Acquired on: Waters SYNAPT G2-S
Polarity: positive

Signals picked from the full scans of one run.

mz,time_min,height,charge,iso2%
348.326,15.30,3.6e2,-,-
615.178,15.30,3.5e2,-,-
430.438,15.30,3.5e2,-,-
502.496,15.35,3.8e2,-,-
282.052,15.37,5.1e2,-,-
408.363,15.37,3.2e2,-,-
837.235,15.38,5.4e2,-,-
133.064,15.42,4.2e2,-,-
312.362,15.45,3.4e2,-,-
194.154,15.47,7.5e2,-,-
207.035,15.47,3.3e2,-,-
182.191,15.49,4.1e2,-,-
762.214,15.50,1.3e3,-,-
516.540,15.56,6.2e2,-,-
836.245,15.57,9.8e2,-,-
539.165,15.57,4.1e2,-,-
801.245,15.57,3.8e2,1,-
268.979,15.57,3.8e2,-,-
763.217,15.62,7.0e2,-,-
281.089,15.64,6.0e2,-,-
363.371,15.64,4.9e2,-,-
504.106,15.64,3.8e2,-,-
539.161,15.64,3.3e2,-,-
779.154,15.65,7.4e2,-,-
208.169,15.67,1.6e3,-,-
417.032,15.67,3.9e2,-,-
342.018,15.67,3.5e2,-,-
570.595,15.69,7.3e2,-,-
474.466,15.69,4.4e2,-,-
781.152,15.70,4.7e2,-,-
209.154,15.74,4.0e2,-,-
368.423,15.74,3.5e2,-,-
799.246,15.76,6.8e2,-,-
688.199,15.77,1.4e3,-,-
801.240,15.77,4.6e2,-,-
614.187,15.77,4.5e2,1,-
376.357,15.77,3.3e2,-,-
528.514,15.79,4.0e2,-,-
366.413,15.79,3.5e2,-,-
375.098,15.82,3.6e2,-,-
538.163,15.84,1.0e3,1,15
519.138,15.84,4.4e2,-,-
182.191,15.86,4.4e2,-,-
837.237,15.89,5.4e2,-,-
801.248,15.89,5.3e2,-,-
530.527,15.89,4.8e2,-,-
327.381,15.89,3.4e2,-,-
706.124,15.96,6.4e2,-,-
689.186,15.99,3.4e2,-,-
472.451,16.04,3.4e2,-,-
799.255,16.08,4.5e2,-,-
800.243,16.09,6.1e2,-,-
519.135,16.13,4.0e2,-,-
418.244,16.13,3.5e2,-,-
209.172,16.13,3.3e2,-,-
763.210,16.16,5.1e2,-,-
281.090,16.16,5.0e2,-,-
837.245,16.16,4.8e2,-,-
530.528,16.16,4.5e2,-,-
212.237,16.17,5.7e2,-,-
182.190,16.17,5.2e2,-,-
474.464,16.17,4.1e2,-,-
402.409,16.21,6.1e2,-,-
241.272,16.22,9.1e2,-,-
124.087,16.22,5.5e2,-,-
528.513,16.24,5.0e2,-,-
422.471,16.24,4.3e2,-,-
366.409,16.26,4.0e2,-,-
375.098,16.28,4.1e2,-,-
283.048,16.28,3.7e2,-,-
488.508,16.28,3.3e2,-,-
689.199,16.31,5.7e2,1,-
614.179,16.33,8.3e2,-,-
631.112,16.33,4.7e2,-,-
306.306,16.33,4.2e2,-,-
505.103,16.34,3.9e2,1,-
267.000,16.34,3.7e2,-,-
310.201,16.36,3.8e2,-,-
460.477,16.40,5.4e2,-,-
357.068,16.40,5.2e2,-,-
181.170,16.40,4.2e2,-,-
430.089,16.40,3.2e2,-,-
169.133,16.42,6.7e2,-,-
542.563,16.46,3.4e2,-,-
221.084,16.49,5.1e2,-,-
707.138,16.53,3.7e2,-,-
799.234,16.54,4.5e2,-,-
332.355,16.54,4.0e2,-,-
403.107,16.54,3.2e2,-,-
570.600,16.56,3.5e2,-,-
418.239,16.56,3.2e2,-,-
763.215,16.58,5.8e2,1,-
279.092,16.60,7.8e2,-,-
782.140,16.66,3.5e2,-,-
181.171,16.66,3.3e2,-,-
763.218,16.69,5.3e2,-,-
539.163,16.69,4.8e2,-,-
474.464,16.73,3.5e2,-,-
781.146,16.74,8.3e2,-,-
326.377,16.80,1.0e3,-,-
